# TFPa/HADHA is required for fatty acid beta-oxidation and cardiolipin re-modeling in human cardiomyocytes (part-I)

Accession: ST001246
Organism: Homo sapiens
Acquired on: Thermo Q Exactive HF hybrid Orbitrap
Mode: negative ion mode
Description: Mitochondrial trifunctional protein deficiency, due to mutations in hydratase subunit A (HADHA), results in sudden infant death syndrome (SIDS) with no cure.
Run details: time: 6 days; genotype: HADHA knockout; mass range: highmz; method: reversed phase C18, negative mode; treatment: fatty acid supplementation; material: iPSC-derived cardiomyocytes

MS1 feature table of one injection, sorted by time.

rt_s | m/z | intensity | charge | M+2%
746 | 1313.3462 | 6.3e4 | - | -
746 | 1326.3584 | 5.0e4 | - | -
746 | 1245.2787 | 4.6e4 | 1 | -
746 | 1272.3030 | 3.9e4 | - | -
746 | 1261.2894 | 2.4e4 | - | -
746 | 1296.3559 | 2.1e4 | - | -
746 | 1276.2867 | 2.1e4 | - | -
746 | 1310.3736 | 1.9e4 | 1 | -
746 | 1357.3787 | 1.8e4 | - | -
747 | 1476.5758 | 2.4e4 | 1 | -
747 | 1982.6645 | 2.0e4 | - | -
747 | 1364.4360 | 1.8e4 | - | -
747 | 1290.3015 | 3.3e4 | 1 | 37
747 | 1439.4583 | 1.7e4 | - | -
747 | 1286.3195 | 5.8e4 | - | -
747 | 1727.8811 | 5.4e4 | - | -
747 | 1258.2890 | 5.4e4 | 1 | 68
747 | 1327.3614 | 5.2e4 | - | -
747 | 1340.3731 | 4.2e4 | - | -
747 | 1314.3494 | 4.1e4 | - | -
747 | 1304.3176 | 3.2e4 | 1 | 34
747 | 1273.3080 | 2.9e4 | 1 | -
747 | 1448.5487 | 2.7e4 | - | -
747 | 1490.5945 | 2.1e4 | 1 | -
747 | 1338.4035 | 2.1e4 | - | -
747 | 1462.5631 | 2.1e4 | 1 | -
747 | 1247.2710 | 1.9e4 | - | -
747 | 1277.2890 | 1.8e4 | - | -
747 | 1420.5132 | 1.8e4 | - | -
747 | 1376.4548 | 1.7e4 | 1 | -
747 | 1467.4892 | 1.6e4 | - | -
747 | 1354.3902 | 5.4e4 | - | -
747 | 1516.6100 | 1.8e4 | 1 | -
748 | 1339.4017 | 1.7e4 | - | -
748 | 1318.3315 | 2.2e4 | - | -
749 | 1341.3754 | 3.9e4 | - | -
749 | 1362.2688 | 2.0e4 | 1 | 47
749 | 1366.4345 | 1.7e4 | - | -
749 | 1238.3377 | 9.6e4 | - | -
749 | 1253.3567 | 6.5e4 | - | -
749 | 1287.3248 | 4.4e4 | - | -
749 | 1503.2038 | 3.0e4 | - | -
749 | 1240.3340 | 1.8e4 | - | -
749 | 1495.5197 | 1.7e4 | - | -
749 | 1742.9048 | 1.7e4 | - | -
749 | 1355.3925 | 6.6e4 | 1 | 41
749 | 1328.3654 | 6.0e4 | 1 | 57
749 | 1300.3355 | 5.5e4 | 1 | 68
749 | 1396.4379 | 5.5e4 | 1 | -
749 | 1368.4034 | 5.2e4 | 1 | -
749 | 1342.3815 | 4.9e4 | - | -
749 | 1382.4197 | 4.6e4 | 1 | -
749 | 1410.4511 | 4.5e4 | - | -
749 | 1768.9253 | 4.2e4 | 1 | 84
749 | 1332.3479 | 3.9e4 | 1 | -
749 | 1346.3650 | 3.7e4 | 1 | 27
749 | 1754.9098 | 3.5e4 | 1 | -
749 | 1288.3203 | 3.3e4 | 1 | -
749 | 1315.3545 | 3.3e4 | 1 | 36
749 | 1239.3419 | 3.2e4 | - | -
749 | 1344.3825 | 3.2e4 | - | -
749 | 1502.1982 | 2.5e4 | - | -
749 | 1532.6412 | 2.4e4 | 1 | 49
749 | 1981.6633 | 2.4e4 | - | -
749 | 1518.6232 | 2.3e4 | 1 | -
749 | 1254.3556 | 2.3e4 | 1 | -
749 | 1380.4495 | 2.3e4 | 1 | -
749 | 1740.8946 | 2.0e4 | 1 | -
749 | 1504.6111 | 1.9e4 | 1 | -
749 | 1509.5361 | 1.8e4 | 1 | -
749 | 1983.6647 | 1.7e4 | - | -
749 | 1413.4377 | 1.7e4 | - | -
749 | 1481.5074 | 1.7e4 | - | -
749 | 1558.6592 | 1.7e4 | 1 | -
749 | 1418.5030 | 1.6e4 | - | -
750 | 1360.3773 | 1.8e4 | - | -
750 | 1398.4417 | 3.9e4 | - | -
750 | 1374.3946 | 3.4e4 | - | -
750 | 1281.3892 | 2.8e4 | - | -
750 | 1296.4025 | 2.3e4 | 1 | -
750 | 1361.3806 | 1.8e4 | 1 | -
751 | 1345.3806 | 1.9e4 | - | -
751 | 1380.2820 | 1.9e4 | 1 | 62
751 | 1394.2949 | 4.1e4 | 1 | 56
751 | 1343.3871 | 3.9e4 | - | -
751 | 1375.3968 | 2.5e4 | 1 | -
751 | 1798.9677 | 2.5e4 | - | -
751 | 1295.4034 | 6.3e4 | - | -
751 | 1370.4107 | 5.0e4 | - | -
751 | 1411.4533 | 4.7e4 | - | -
751 | 1309.4187 | 5.8e4 | 1 | -
751 | 1388.4109 | 2.6e4 | 1 | 41
751 | 1602.7180 | 1.6e4 | - | -
751 | 1424.4638 | 3.5e4 | - | -
751 | 1546.2541 | 2.4e4 | - | -
751 | 1422.4956 | 1.7e4 | 1 | -
752 | 1438.4844 | 4.6e4 | - | -
752 | 1452.4973 | 3.7e4 | - | -
752 | 1796.9574 | 2.8e4 | - | -
752 | 1358.3970 | 1.9e4 | - | -
752 | 1387.4272 | 2.0e4 | - | -
752 | 1425.4669 | 3.5e4 | - | -
752 | 1371.4164 | 3.4e4 | 1 | 55
752 | 1574.6870 | 1.8e4 | - | -
752 | 1416.4431 | 2.7e4 | 1 | 46
753 | 1439.4875 | 4.7e4 | 1 | -
753 | 1384.4260 | 4.1e4 | 1 | 66
753 | 1811.9755 | 3.7e4 | - | -
754 | 1453.5011 | 4.3e4 | - | -
754 | 1412.4582 | 4.1e4 | - | -
754 | 1797.9606 | 3.8e4 | - | -
754 | 1482.5374 | 3.7e4 | - | -
754 | 1466.5155 | 3.4e4 | - | -
754 | 1812.9820 | 2.9e4 | 1 | -
754 | 1810.9736 | 2.8e4 | - | -
754 | 1430.4605 | 2.5e4 | 1 | -
754 | 1399.4449 | 2.5e4 | - | -
754 | 1338.4483 | 2.2e4 | - | -
754 | 1478.5587 | 1.8e4 | - | -
754 | 1352.4695 | 1.7e4 | - | -
754 | 1415.4578 | 1.7e4 | - | -
754 | 1464.5425 | 1.6e4 | 1 | -
754 | 1480.5317 | 4.2e4 | 1 | -
754 | 1467.5148 | 3.3e4 | - | -
755 | 1362.4704 | 1.2e5 | - | -
755 | 1413.4633 | 3.5e4 | - | -
755 | 1365.4817 | 2.7e4 | 1 | -
755 | 1459.4907 | 2.1e4 | 1 | -
755 | 1473.5069 | 2.0e4 | 1 | -
755 | 1441.4914 | 2.0e4 | 1 | -
755 | 1468.5171 | 3.0e4 | - | -
755 | 1414.4593 | 2.5e4 | - | -
755 | 1483.5363 | 2.0e4 | 1 | 47
755 | 1825.9921 | 1.8e4 | 1 | 34
755 | 1379.4968 | 5.7e4 | 1 | 25
755 | 1522.5801 | 4.2e4 | - | -
755 | 1454.5044 | 3.7e4 | 1 | -
755 | 1426.4710 | 3.6e4 | 1 | 67
755 | 1494.5446 | 3.5e4 | 1 | -
755 | 1508.5636 | 3.2e4 | 1 | -
755 | 1840.0076 | 3.2e4 | 1 | 34
755 | 1458.4896 | 2.5e4 | - | -
755 | 1472.5077 | 2.1e4 | - | -
755 | 1520.6019 | 1.6e4 | - | -
756 | 1536.5934 | 2.9e4 | 1 | -
757 | 1404.5172 | 1.1e5 | 1 | 52
757 | 1523.5823 | 4.1e4 | 1 | -
757 | 1839.0053 | 2.2e4 | - | -
757 | 1456.5047 | 2.2e4 | - | -
757 | 1501.5368 | 2.1e4 | 1 | -
757 | 1515.5536 | 1.6e4 | - | -
757 | 1420.5407 | 1.3e5 | 1 | 16
757 | 1446.5649 | 7.8e4 | - | -
757 | 1496.5514 | 3.6e4 | - | -
757 | 1564.6263 | 3.2e4 | 1 | 72
757 | 1469.5225 | 3.1e4 | 1 | -
757 | 1500.5365 | 2.7e4 | - | -
757 | 1550.6118 | 2.6e4 | 1 | 79
757 | 1853.0209 | 2.4e4 | 1 | 99
757 | 1498.5518 | 2.0e4 | - | -
758 | 1538.5986 | 2.5e4 | - | -
758 | 1447.5682 | 8.1e4 | 1 | 21
758 | 1510.5652 | 2.5e4 | 1 | -
758 | 1578.6414 | 2.3e4 | 1 | 72
758 | 1497.5556 | 2.2e4 | - | -
758 | 1525.5842 | 1.8e4 | - | -
758 | 1606.6721 | 1.9e4 | - | -
758 | 1512.5654 | 1.8e4 | - | -
758 | 1477.6057 | 3.2e4 | - | -
760 | 1502.6274 | 7.1e4 | 1 | 63
760 | 1592.6575 | 1.8e4 | 1 | 70
760 | 1516.6432 | 6.0e4 | 1 | 71
760 | 1488.6121 | 4.3e4 | 1 | 59
760 | 1607.6762 | 2.2e4 | 1 | 41
